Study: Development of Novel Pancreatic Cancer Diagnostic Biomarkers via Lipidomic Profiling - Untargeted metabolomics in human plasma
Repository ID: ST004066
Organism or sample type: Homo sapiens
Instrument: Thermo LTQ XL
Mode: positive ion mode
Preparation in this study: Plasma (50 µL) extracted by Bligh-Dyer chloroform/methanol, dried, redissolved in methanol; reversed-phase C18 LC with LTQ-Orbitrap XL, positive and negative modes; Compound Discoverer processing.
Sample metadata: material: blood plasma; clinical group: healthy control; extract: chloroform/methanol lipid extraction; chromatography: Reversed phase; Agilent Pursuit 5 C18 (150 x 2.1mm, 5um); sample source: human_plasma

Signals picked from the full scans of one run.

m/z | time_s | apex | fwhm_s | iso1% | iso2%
157.083 | 188 | 5.2e5 | 5 | - | -
283.189 | 192 | 1.4e6 | 5 | - | -
305.171 | 192 | 6.1e5 | 3 | - | -
290.283 | 193 | 4.2e6 | 8 | 19 | -
273.205 | 194 | 9.3e5 | 3 | - | -
309.202 | 195 | 6.0e6 | 5 | 16 | -
304.247 | 195 | 5.7e6 | 5 | 16 | -
199.168 | 196 | 9.0e6 | 5 | 12 | -
287.220 | 196 | 8.2e6 | 5 | 16 | -
111.116 | 196 | 1.8e6 | 6 | - | -
157.083 | 199 | 5.0e5 | 21 | - | -
247.225 | 199 | 8.7e5 | 3 | - | -
145.016 | 200 | 4.3e5 | 10 | - | -
279.158 | 202 | 3.5e5 | 7 | - | -
205.074 | 202 | 5.5e5 | 18 | - | -
329.257 | 203 | 8.5e5 | 5 | - | -
149.116 | 203 | 3.4e5 | 5 | - | -
121.121 | 206 | 3.2e7 | 6 | - | -
83.046 | 207 | 4.4e5 | 18 | - | -
490.288 | 207 | 5.0e5 | 4 | - | -
468.306 | 208 | 1.8e6 | 5 | 23 | -
542.322 | 209 | 6.4e5 | 4 | - | -
285.241 | 210 | 5.2e5 | 5 | - | -
518.322 | 210 | 4.9e5 | 3 | - | -
309.202 | 212 | 4.4e5 | 3 | - | -
185.116 | 212 | 3.0e5 | 8 | - | -
145.016 | 212 | 2.9e5 | 3 | - | -
316.320 | 214 | 4.1e5 | 6 | - | -
494.321 | 216 | 2.6e6 | 5 | 22 | -
516.303 | 216 | 5.7e5 | 5 | - | -
62.068 | 219 | 4.1e5 | 23 | - | -
228.231 | 221 | 1.1e6 | 4 | - | -
568.337 | 223 | 1.2e6 | 3 | - | -
482.321 | 223 | 6.4e5 | 4 | - | -
544.337 | 224 | 2.1e6 | 5 | 32 | -
520.337 | 226 | 1.6e7 | 6 | 26 | 5
200.200 | 226 | 1.1e6 | 4 | - | -
542.319 | 228 | 1.1e6 | 12 | - | -
478.290 | 228 | 9.0e5 | 4 | - | -
316.319 | 233 | 6.3e5 | 9 | - | -
281.171 | 233 | 4.6e5 | 6 | - | -
315.251 | 234 | 5.3e5 | 2 | - | -
275.257 | 234 | 4.3e5 | 2 | - | -
546.352 | 235 | 7.8e5 | 4 | - | -
518.319 | 236 | 1.6e6 | 12 | 27 | -
496.337 | 239 | 3.3e7 | 6 | 26 | 4
991.668 | 239 | 3.4e5 | 2 | - | -
454.290 | 240 | 5.3e5 | 3 | - | -
522.353 | 244 | 1.2e7 | 5 | 28 | 4
242.246 | 244 | 7.5e5 | 4 | - | -
544.335 | 245 | 9.9e5 | 6 | - | -
480.306 | 245 | 6.0e5 | 3 | - | -
372.309 | 246 | 7.0e5 | 3 | - | -
214.252 | 248 | 8.6e5 | 7 | - | -
281.171 | 248 | 6.1e5 | 10 | - | -
480.342 | 249 | 3.0e6 | 4 | - | -
278.244 | 250 | 1.1e6 | 3 | - | -
365.301 | 250 | 7.8e5 | 8 | - | -
256.262 | 251 | 1.2e7 | 4 | 16 | -
325.308 | 251 | 2.4e6 | 14 | - | -
343.319 | 251 | 1.5e6 | 15 | - | -
510.353 | 252 | 2.3e6 | 7 | 26 | -
482.358 | 255 | 3.3e6 | 4 | - | -
282.278 | 256 | 7.1e6 | 4 | 18 | -
269.225 | 256 | 2.1e6 | 5 | - | -
284.293 | 256 | 7.1e5 | 2 | - | -
228.231 | 257 | 1.6e7 | 5 | 15 | -
346.272 | 258 | 1.1e6 | 3 | - | -
331.283 | 259 | 9.7e5 | 15 | - | -
508.374 | 259 | 9.2e5 | 3 | - | -
353.265 | 260 | 1.5e6 | 15 | - | -
348.309 | 260 | 1.0e6 | 15 | - | -
135.101 | 261 | 5.8e5 | 18 | - | -
230.247 | 261 | 2.8e6 | 8 | - | -
104.114 | 261 | 5.7e5 | 16 | - | -
283.273 | 261 | 1.4e6 | 3 | - | -
374.325 | 262 | 9.3e5 | 2 | - | -
379.280 | 262 | 6.5e5 | 2 | - | -
546.350 | 263 | 2.3e6 | 4 | 27 | -
524.368 | 264 | 1.5e7 | 7 | 29 | 5
482.321 | 267 | 5.5e5 | 3 | - | -
318.314 | 268 | 1.2e6 | 7 | - | -
260.192 | 268 | 4.0e5 | 7 | - | -
316.319 | 269 | 1.0e6 | 9 | - | -
281.171 | 269 | 4.8e5 | 8 | - | -
300.288 | 270 | 7.0e5 | 3 | - | -
242.247 | 271 | 5.9e6 | 3 | 15 | -
228.195 | 271 | 1.3e6 | 3 | - | -
270.278 | 272 | 1.1e7 | 4 | 18 | -
292.260 | 272 | 5.7e5 | 2 | - | -
334.309 | 274 | 4.2e5 | 2 | - | -
371.313 | 276 | 5.2e5 | 3 | - | -
306.275 | 277 | 6.5e6 | 2 | 20 | -
284.293 | 278 | 9.8e6 | 4 | 19 | -
381.296 | 278 | 1.2e6 | 8 | - | -
413.264 | 278 | 6.8e6 | 5 | 26 | -
391.282 | 279 | 2.2e7 | 5 | 25 | -
149.022 | 279 | 2.1e6 | 3 | - | -
279.158 | 279 | 1.3e6 | 4 | - | -
310.309 | 281 | 7.9e6 | 4 | 22 | -
473.316 | 281 | 2.2e6 | 3 | - | -
371.314 | 282 | 4.3e6 | 4 | - | -
332.291 | 282 | 1.8e6 | 2 | - | -
393.296 | 282 | 1.3e6 | 2 | - | -
376.340 | 282 | 1.1e6 | 4 | - | -
312.325 | 284 | 3.0e6 | 4 | 21 | -
256.262 | 285 | 4.2e7 | 4 | 18 | 1
284.293 | 286 | 5.3e5 | 4 | - | -
199.168 | 288 | 4.7e5 | 9 | - | -
336.325 | 289 | 1.3e6 | 4 | 21 | -
104.114 | 289 | 4.6e5 | 16 | - | -
311.304 | 290 | 1.2e6 | 4 | - | -
388.340 | 291 | 3.3e5 | 2 | - | -
219.173 | 291 | 3.4e5 | 3 | - | -
325.309 | 295 | 7.1e5 | 5 | - | -
135.101 | 295 | 5.8e5 | 22 | - | -
324.325 | 295 | 5.0e5 | 3 | - | -
260.192 | 295 | 4.1e5 | 21 | - | -
371.314 | 295 | 4.0e5 | 3 | - | -
209.051 | 295 | 3.3e5 | 10 | - | -
419.314 | 298 | 5.4e5 | 11 | - | -
230.247 | 298 | 4.9e5 | 15 | - | -
326.340 | 298 | 4.0e5 | 2 | - | -
338.340 | 299 | 3.1e5 | 2 | - | -
270.278 | 300 | 9.4e6 | 6 | 18 | -
320.291 | 301 | 1.7e6 | 4 | - | -
298.309 | 302 | 1.7e7 | 4 | 21 | -
312.325 | 302 | 1.5e6 | 5 | - | -
282.278 | 303 | 7.8e5 | 3 | - | -
209.051 | 303 | 3.6e5 | 2 | - | -
281.171 | 303 | 5.3e5 | 17 | - | -
195.035 | 304 | 4.3e5 | 22 | - | -
424.340 | 305 | 4.0e5 | 3 | - | -
360.322 | 307 | 7.6e6 | 6 | 24 | -
338.340 | 308 | 2.5e7 | 5 | 23 | 3
457.340 | 308 | 2.5e6 | 7 | - | -
323.233 | 309 | 1.9e6 | 5 | - | -
675.674 | 309 | 9.4e5 | 4 | - | -
435.358 | 309 | 2.2e7 | 5 | 27 | 4
98.984 | 309 | 1.3e6 | 5 | - | -
424.340 | 312 | 6.4e5 | 7 | - | -
340.356 | 313 | 5.4e6 | 4 | 24 | -
362.338 | 314 | 2.3e6 | 3 | - | -
379.317 | 315 | 9.7e5 | 2 | - | -
284.293 | 316 | 5.1e7 | 5 | 19 | 2
368.387 | 317 | 5.7e5 | 4 | - | -
673.525 | 318 | 2.9e5 | 3 | - | -
298.309 | 320 | 2.5e6 | 5 | 20 | -
354.371 | 320 | 3.9e5 | 2 | - | -
370.330 | 324 | 3.0e5 | 7 | - | -
372.291 | 329 | 6.7e5 | 9 | - | -
466.532 | 329 | 6.2e5 | 18 | - | -
135.101 | 329 | 5.7e5 | 50 | - | -
209.051 | 329 | 5.3e5 | 48 | - | -
281.171 | 329 | 5.1e5 | 28 | - | -
195.035 | 329 | 4.3e5 | 52 | - | -
260.192 | 329 | 4.2e5 | 25 | - | -
244.262 | 329 | 3.9e5 | 18 | - | -
104.114 | 329 | 3.4e5 | 62 | - | -
391.282 | 329 | 3.3e5 | 22 | - | -
230.247 | 329 | 2.6e5 | 14 | - | -
149.116 | 329 | 2.5e5 | 13 | - | -
276.216 | 329 | 2.5e5 | 8 | - | -
199.168 | 330 | 2.2e5 | 9 | - | -
308.293 | 330 | 1.0e6 | 4 | - | -
157.083 | 330 | 2.8e5 | 32 | - | -
298.309 | 331 | 1.0e6 | 5 | - | -
312.325 | 334 | 6.8e5 | 5 | - | -
429.370 | 334 | 2.3e6 | 4 | 28 | -
469.363 | 334 | 3.8e5 | 2 | - | -
396.418 | 336 | 9.8e5 | 7 | 28 | -
340.355 | 337 | 7.6e5 | 5 | - | -
531.405 | 338 | 5.9e5 | 4 | - | -
326.340 | 339 | 3.7e5 | 3 | - | -
366.371 | 339 | 7.6e5 | 4 | - | -
149.116 | 340 | 2.0e5 | 34 | - | -
675.540 | 343 | 2.5e6 | 6 | 39 | 8
322.309 | 346 | 1.8e5 | 3 | - | -
701.556 | 349 | 1.8e6 | 6 | 44 | 10
312.324 | 349 | 3.0e5 | 5 | - | -
396.418 | 351 | 3.9e5 | 5 | - | -
199.168 | 351 | 1.5e5 | 26 | - | -
185.092 | 353 | 2.1e5 | 14 | - | -
143.045 | 353 | 1.5e5 | 27 | - | -
442.351 | 354 | 4.7e5 | 6 | - | -
730.534 | 358 | 3.3e5 | 5 | - | -
689.555 | 359 | 6.9e5 | 6 | 42 | -
185.098 | 362 | 1.6e5 | 14 | - | -
756.550 | 362 | 2.6e5 | 5 | 48 | -
780.550 | 366 | 5.0e5 | 5 | 44 | -
242.283 | 369 | 9.7e4 | 9 | - | -
424.449 | 370 | 2.9e5 | 6 | 30 | -
782.567 | 371 | 3.9e5 | 6 | 50 | -
663.451 | 375 | 3.0e5 | 6 | - | -
703.572 | 376 | 2.1e6 | 5 | 44 | 10
664.454 | 376 | 1.4e5 | 5 | - | -
806.565 | 381 | 5.2e5 | 6 | 50 | 16
149.116 | 381 | 6.5e4 | 4 | - | -
732.550 | 384 | 1.5e5 | 5 | - | -
729.587 | 384 | 1.6e5 | 5 | - | -
